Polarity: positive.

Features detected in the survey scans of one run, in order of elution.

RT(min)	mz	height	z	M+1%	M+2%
17.26	586.486	3.9e1	-	-	-
17.26	712.613	3.1e1	-	-	-
17.26	494.431	2.6e1	-	-	-
17.27	605.530	7.3e1	-	-	-
17.27	602.507	6.8e1	-	-	-
17.27	623.579	6.4e1	-	-	-
17.27	702.626	4.9e1	-	-	-
17.27	535.458	3.6e1	-	-	-
17.27	490.402	2.2e1	-	-	-
17.27	619.387	2.0e1	-	-	-
17.27	717.666	1.7e1	-	-	-
17.28	421.304	7.8e1	-	-	-
17.28	690.625	7.6e1	-	-	-
17.28	674.605	7.1e1	-	-	-
17.28	538.502	6.5e1	-	-	-
17.28	617.523	5.6e1	-	-	-
17.28	625.608	3.4e1	-	-	-
17.28	728.635	3.4e1	-	-	-
17.28	559.465	2.8e1	-	-	-
17.28	933.438	2.7e1	-	-	-
17.28	464.371	2.1e1	-	-	-
17.28	624.594	8.2e1	-	-	-
17.28	616.524	6.8e1	-	-	-
17.28	536.474	6.2e1	-	-	-
17.28	487.334	4.1e1	-	-	-
17.28	703.611	3.6e1	-	-	-
17.28	533.443	3.5e1	-	-	-
17.28	304.962	3.2e1	-	-	-
17.28	544.445	2.3e1	-	-	-
17.28	355.256	1.6e1	-	-	-
17.29	638.595	7.7e1	-	-	-
17.29	593.530	7.4e1	-	-	-
17.29	635.577	6.0e1	-	-	-
17.29	647.567	4.8e1	-	-	-
17.29	469.898	4.8e1	-	-	-
17.29	273.155	4.6e1	-	-	-
17.29	645.563	4.6e1	-	-	-
17.29	775.463	2.2e1	-	-	-
17.30	538.492	7.4e1	-	-	-
17.30	642.541	6.0e1	1	64	-
17.30	512.492	3.9e1	-	-	-
17.30	689.612	3.9e1	-	-	-
17.30	546.451	3.7e1	-	-	-
17.31	362.908	4.9e1	-	-	-
17.31	597.576	4.6e1	-	-	-
17.31	589.496	4.5e1	-	-	-
17.31	229.135	4.0e1	-	-	-
17.31	182.188	3.5e1	-	-	-
17.31	514.500	2.1e1	-	-	-
17.31	541.394	1.6e1	-	-	-
17.32	644.560	7.5e1	-	-	-
17.32	602.517	6.3e1	-	-	-
17.32	574.486	5.6e1	-	-	-
17.32	694.638	5.2e1	-	-	-
17.32	628.538	4.8e1	-	-	-
17.32	129.991	4.6e1	-	-	-
17.32	708.663	4.4e1	-	-	-
17.32	698.601	3.8e1	-	-	-
17.32	611.582	3.5e1	-	-	-
17.32	612.492	3.5e1	-	-	-
17.32	102.132	3.4e1	-	-	-
17.32	547.457	3.3e1	-	-	-
17.32	521.453	2.5e1	-	-	-
17.32	537.873	2.3e1	-	-	-
17.32	217.097	2.1e1	-	-	-
17.32	557.438	1.9e1	-	-	-
17.32	497.439	1.5e1	-	-	-
17.33	579.520	5.8e1	-	-	-
17.33	581.532	5.7e1	-	-	-
17.33	508.448	4.3e1	-	-	-
17.33	637.596	4.2e1	-	-	-
17.33	558.462	2.6e1	-	-	-
17.34	550.496	8.2e1	-	-	-
17.34	600.505	4.2e1	-	-	-
17.34	734.701	3.8e1	-	-	-
17.34	401.909	3.1e1	-	-	-
17.34	569.443	1.8e1	-	-	-
17.34	301.141	1.3e1	-	-	-
17.34	577.506	5.6e1	-	-	-
17.34	615.514	4.9e1	-	-	-
17.34	647.584	4.5e1	-	-	-
17.34	714.626	4.1e1	-	-	-
17.34	518.435	3.1e1	-	-	-
17.34	531.432	2.3e1	-	-	-
17.35	595.551	6.0e1	-	-	-
17.35	537.485	4.2e1	-	-	-
17.35	215.123	3.5e1	-	-	-
17.35	556.531	2.9e1	-	-	-
17.35	509.461	2.4e1	-	-	-
17.35	103.960	1.8e1	-	-	-
17.36	676.615	7.6e1	-	-	-
17.36	158.963	6.6e1	-	-	-
17.36	524.478	5.9e1	-	-	-
17.36	688.602	5.6e1	-	-	-
17.36	575.487	3.7e1	-	-	-
17.36	655.535	3.6e1	-	-	-
17.36	730.652	3.3e1	-	-	-
17.36	667.528	2.8e1	-	-	-
17.37	587.486	4.5e1	-	-	-
17.37	586.483	4.5e1	-	-	-
17.37	599.469	4.0e1	-	-	-
17.37	675.611	3.5e1	-	-	-
17.37	566.857	3.3e1	-	-	-
17.37	498.473	3.3e1	-	-	-
17.37	544.448	2.4e1	-	-	-
17.38	649.581	6.6e1	-	-	-
17.38	609.561	6.3e1	-	-	-
17.38	688.633	6.2e1	-	-	-
17.38	567.521	5.0e1	-	-	-
17.38	532.441	4.2e1	-	-	-
17.38	698.610	3.4e1	-	-	-
17.38	511.478	2.8e1	-	-	-
17.38	558.454	2.7e1	-	-	-
17.38	494.434	2.5e1	-	-	-
17.38	766.677	2.2e1	-	-	-
17.38	665.488	2.1e1	-	-	-
17.38	707.669	1.8e1	-	-	-
17.38	673.834	1.7e1	-	-	-
17.39	548.478	6.8e1	-	-	-
17.39	619.550	5.7e1	-	-	-
17.39	631.539	5.3e1	-	-	-
17.39	522.464	5.1e1	-	-	-
17.39	583.555	4.2e1	-	-	-
17.39	455.288	3.3e1	-	-	-
17.39	496.450	3.0e1	-	-	-
17.39	598.584	2.8e1	-	-	-
17.39	639.502	2.6e1	-	-	-
17.39	326.858	2.5e1	-	-	-
17.39	484.460	2.3e1	-	-	-
17.39	352.341	7.3e1	-	-	-
17.39	672.581	5.4e1	1	56	-
17.39	589.507	4.3e1	-	-	-
17.39	510.469	4.0e1	-	-	-
17.39	498.881	2.5e1	-	-	-
17.39	530.427	2.4e1	-	-	-
17.39	433.302	2.3e1	-	-	-
17.40	674.598	6.4e1	-	-	-
17.40	700.610	3.9e1	-	-	-
17.40	362.913	3.7e1	-	-	-
17.40	605.855	2.2e1	-	-	-
17.41	565.510	5.0e1	-	-	-
17.41	626.567	4.5e1	-	-	-
17.41	273.161	4.3e1	-	-	-
17.41	629.529	4.3e1	-	-	-
17.41	528.508	2.4e1	-	-	-
17.41	478.394	2.3e1	-	-	-
17.41	977.689	1.4e1	-	-	-
17.42	664.619	7.5e1	-	-	-
17.42	629.515	5.2e1	-	-	-
17.42	714.637	4.2e1	-	-	-
17.42	712.625	2.9e1	-	-	-
17.42	722.672	2.5e1	-	-	-
17.43	581.530	5.9e1	-	-	-
17.43	706.662	5.1e1	-	-	-
17.43	677.614	5.0e1	-	-	-
17.43	700.623	4.7e1	-	-	-
17.43	102.095	2.5e1	-	-	-
17.43	527.501	2.0e1	-	-	-
17.44	623.585	6.8e1	-	-	-
17.44	680.630	6.1e1	-	-	-
17.44	823.476	5.9e1	-	-	-
17.44	546.466	3.8e1	-	-	-
17.44	759.339	3.6e1	-	-	-
17.44	755.342	2.8e1	-	-	-
17.44	1101.312	2.6e1	-	-	-
17.44	689.486	2.3e1	-	-	-
17.44	468.429	1.9e1	-	-	-
17.44	625.302	1.9e1	-	-	-
17.45	1221.635	6.2e1	-	-	-
17.45	560.479	5.1e1	-	-	-
17.45	534.472	4.5e1	-	-	-
17.45	700.604	4.5e1	-	-	-
17.45	788.401	3.1e1	-	-	-
17.45	689.626	3.0e1	-	-	-
17.46	630.540	6.8e1	-	-	-
17.46	621.570	6.3e1	-	-	-
17.46	617.532	4.9e1	-	-	-
17.46	816.520	2.4e1	-	-	-
17.46	147.936	1.4e1	-	-	-
17.47	576.507	8.1e1	-	-	-
17.47	577.511	6.5e1	-	-	-
17.47	658.578	6.5e1	-	-	-
17.47	702.625	5.4e1	-	-	-
17.47	522.470	5.1e1	-	-	-
17.47	645.566	4.6e1	-	-	-
17.47	492.440	2.7e1	-	-	-
17.47	339.327	2.3e1	-	-	-
17.47	103.964	1.6e1	-	-	-
17.48	588.509	6.2e1	-	-	-
17.48	647.567	5.5e1	-	-	-
17.48	595.549	5.2e1	-	-	-
17.48	273.154	5.0e1	-	-	-
17.48	649.595	4.8e1	-	-	-
17.48	399.291	1.8e1	-	-	-
17.48	470.441	1.7e1	-	-	-
17.48	486.463	1.5e1	-	-	-
17.49	568.528	8.3e1	-	-	-
17.49	581.538	6.2e1	-	-	-
17.49	657.560	3.9e1	-	-	-
17.49	572.479	3.4e1	-	-	-
17.49	421.309	2.9e1	-	-	-
17.49	731.630	2.8e1	-	-	-
17.49	545.446	1.5e1	-	-	-
17.50	674.610	6.5e1	-	-	-
17.50	158.963	5.5e1	-	-	-
17.50	601.486	4.9e1	-	-	-
17.50	441.271	4.8e1	-	-	-
17.50	575.490	4.2e1	-	-	-
17.50	510.463	3.6e1	-	-	-
17.50	182.189	3.3e1	-	-	-
17.50	496.456	3.1e1	-	-	-
17.50	715.617	2.0e1	-	-	-
17.50	197.968	1.6e1	-	-	-
17.50	786.676	1.4e1	-	-	-
17.50	413.250	4.1e1	-	-	-
17.50	598.583	3.9e1	-	-	-
17.50	549.485	3.7e1	-	-	-
17.50	544.452	2.9e1	-	-	-
17.50	504.416	2.0e1	-	-	-
17.51	638.598	6.9e1	-	-	-
17.51	540.506	6.8e1	-	-	-
17.51	637.584	5.2e1	-	-	-
17.51	631.547	4.9e1	-	-	-
17.51	362.906	3.7e1	-	-	-
17.51	669.553	3.4e1	-	-	-
17.51	517.403	2.3e1	-	-	-
17.52	554.521	7.1e1	1	42	-
17.52	602.520	6.5e1	-	-	-
17.52	593.530	6.4e1	-	-	-
17.52	609.565	6.0e1	-	-	-
17.52	524.482	5.4e1	-	-	-
17.52	670.573	4.9e1	1	50	-
17.52	626.524	4.6e1	-	-	-
17.52	693.646	3.3e1	-	-	-
17.52	746.659	3.2e1	-	-	-
17.52	712.624	2.5e1	-	-	-
17.53	674.597	7.0e1	1	56	-
17.53	567.518	5.0e1	-	-	-
17.53	494.441	2.7e1	-	-	-
17.53	533.441	2.7e1	-	-	-
17.53	544.442	2.4e1	-	-	-
17.53	543.432	1.8e1	-	-	-
17.54	688.613	6.8e1	-	-	-
17.54	660.589	6.5e1	-	-	-
17.54	623.573	6.2e1	-	-	-
17.54	690.625	6.1e1	-	-	-
17.54	574.493	5.9e1	-	-	-
17.54	633.563	5.7e1	-	-	-
17.54	546.457	3.5e1	-	-	-
17.54	102.095	2.4e1	-	-	-
17.55	678.620	8.0e1	-	-	-
17.55	621.561	5.6e1	-	-	-
17.55	629.517	4.7e1	-	-	-
17.55	656.566	4.4e1	-	-	-
17.55	560.478	4.2e1	-	-	-
17.55	508.454	3.5e1	-	-	-
17.56	610.575	7.6e1	-	-	-
17.56	702.608	6.6e1	-	-	-
17.56	686.588	5.2e1	-	-	-
17.56	631.536	4.8e1	-	-	-
17.56	523.455	3.0e1	-	-	-
17.56	505.418	1.9e1	-	-	-
17.56	630.548	7.4e1	-	-	-
17.56	540.514	6.8e1	-	-	-
17.56	658.565	5.8e1	-	-	-
17.56	649.584	5.5e1	-	-	-
17.56	553.516	5.1e1	-	-	-
17.56	661.586	4.3e1	-	-	-
17.56	542.521	4.2e1	-	-	-
17.56	571.567	1.4e1	-	-	-
17.57	578.528	7.8e1	-	-	-
17.57	642.542	5.2e1	-	-	-
17.57	526.496	4.7e1	-	-	-
17.57	714.631	4.1e1	-	-	-
17.57	679.632	3.9e1	-	-	-
17.57	549.469	3.8e1	-	-	-
17.57	561.469	3.4e1	-	-	-
17.57	512.480	3.0e1	-	-	-
17.57	547.455	2.8e1	-	-	-
17.57	537.874	2.3e1	-	-	-
17.57	504.407	1.7e1	-	-	-
17.58	652.624	5.9e1	-	-	-
17.58	672.578	5.6e1	-	-	-
17.58	182.186	3.8e1	-	-	-
17.58	102.130	3.1e1	-	-	-
17.58	525.469	2.5e1	-	-	-
17.58	514.503	2.0e1	-	-	-
17.58	429.344	1.6e1	-	-	-
17.59	338.330	5.1e1	-	-	-
17.59	129.989	4.7e1	-	-	-
17.59	781.121	4.6e1	-	-	-
17.59	684.603	4.1e1	-	-	-
17.59	508.444	3.8e1	-	-	-
17.59	600.501	3.5e1	-	-	-
17.59	558.457	3.4e1	-	-	-
17.60	588.508	4.6e1	-	-	-
17.60	273.157	3.9e1	-	-	-
17.60	783.125	2.7e1	-	-	-
17.60	584.462	2.1e1	-	-	-
17.60	508.896	1.7e1	-	-	-
17.61	593.523	5.3e1	-	-	-
17.61	105.958	4.7e1	-	-	-
17.61	413.245	4.4e1	-	-	-
17.61	652.615	4.9e1	-	-	-
17.61	627.511	3.6e1	-	-	-
17.61	530.803	3.3e1	-	-	-
17.61	186.148	3.3e1	-	-	-
17.61	521.455	2.2e1	-	-	-
17.61	470.445	2.0e1	-	-	-
17.61	197.973	1.6e1	-	-	-
17.61	492.423	1.5e1	-	-	-
17.62	580.528	7.5e1	-	-	-
17.62	563.482	3.5e1	-	-	-
17.62	1221.661	3.4e1	-	-	-
17.63	522.455	4.1e1	-	-	-
17.63	861.386	2.3e1	-	-	-
17.64	621.566	4.8e1	-	-	-
17.64	938.697	4.7e1	-	-	-
17.64	573.469	3.0e1	-	-	-
17.64	909.706	3.0e1	-	-	-
17.64	1247.646	1.5e1	-	-	-
17.65	660.588	6.2e1	-	-	-
17.65	673.830	5.1e1	-	-	-
17.65	587.485	3.6e1	-	-	-
17.65	703.808	2.6e1	-	-	-
17.65	294.927	2.5e1	-	-	-
17.65	539.502	2.5e1	-	-	-
17.65	977.688	1.8e1	-	-	-
17.66	582.554	5.5e1	-	-	-
17.66	607.542	5.0e1	-	-	-
17.66	633.555	5.0e1	-	-	-
17.66	682.577	3.6e1	-	-	-
17.66	1023.573	2.5e1	-	-	-
17.66	647.423	2.2e1	-	-	-
17.66	518.434	2.1e1	-	-	-
17.66	528.518	1.5e1	-	-	-
17.67	821.471	6.9e1	-	-	-
17.67	1142.625	4.3e1	-	-	-
17.67	655.518	2.6e1	-	-	-
17.67	577.497	5.5e1	-	-	-
17.67	945.764	4.6e1	-	-	-
17.67	672.590	4.6e1	-	-	-
17.67	1382.609	3.3e1	-	-	-
17.67	526.490	3.3e1	-	-	-
17.67	671.566	3.0e1	-	-	-
17.67	975.715	2.3e1	-	-	-
17.68	1110.685	7.4e1	-	-	-
17.68	676.599	6.5e1	-	-	-
17.68	605.855	6.0e1	-	-	-
17.68	554.521	5.5e1	-	-	-
17.68	720.670	3.8e1	-	-	-
17.68	1217.683	3.0e1	-	-	-
17.68	703.599	2.8e1	-	-	-
17.68	215.118	2.1e1	-	-	-
17.68	102.096	1.9e1	-	-	-
17.69	1042.716	7.9e1	-	-	-
17.69	1021.560	5.9e1	-	-	-
17.69	877.780	5.9e1	-	-	-
17.69	870.699	5.5e1	-	-	-
17.69	1178.672	5.3e1	-	-	-
17.69	666.752	4.4e1	-	-	-
17.69	1518.535	2.4e1	-	-	-
17.70	469.891	6.8e1	-	-	-
17.70	610.577	6.4e1	-	-	-
17.70	568.541	6.3e1	1	37	-
17.70	401.914	5.3e1	-	-	-
17.70	537.877	5.2e1	-	-	-
17.70	1081.710	4.0e1	-	-	-
17.70	710.609	3.2e1	-	-	-
17.70	1143.645	1.7e1	-	-	-
17.71	646.571	7.9e1	-	-	-
17.71	741.813	6.7e1	-	-	-
17.71	802.722	6.6e1	-	-	-
17.71	524.485	4.4e1	-	-	-
17.71	822.456	4.2e1	-	-	-
17.71	614.511	3.8e1	-	-	-
17.71	641.536	3.8e1	-	-	-
17.71	718.630	3.7e1	-	-	-
17.71	1221.637	3.6e1	-	-	-
17.71	1149.683	3.2e1	-	-	-
17.71	1008.700	2.4e1	-	-	-
17.71	506.440	1.9e1	-	-	-
17.72	596.556	6.4e1	-	-	-
17.72	503.406	1.4e1	-	-	-
17.72	527.510	1.4e1	-	-	-
17.72	620.558	8.3e1	-	-	-
17.72	648.592	7.4e1	1	53	110
17.72	660.582	7.0e1	1	52	-
17.72	588.492	5.5e1	-	-	-
17.72	809.796	5.4e1	-	-	-
17.72	441.286	4.4e1	-	-	-
17.72	665.616	4.2e1	-	-	-
17.72	657.561	2.9e1	-	-	-
17.73	673.832	5.8e1	-	-	-
17.73	654.567	5.2e1	-	-	-
17.73	581.537	5.2e1	-	-	-
17.73	1314.630	4.5e1	-	-	-
17.73	600.500	4.5e1	-	-	-
17.73	1013.745	3.9e1	-	-	-
17.73	525.473	2.7e1	-	-	-
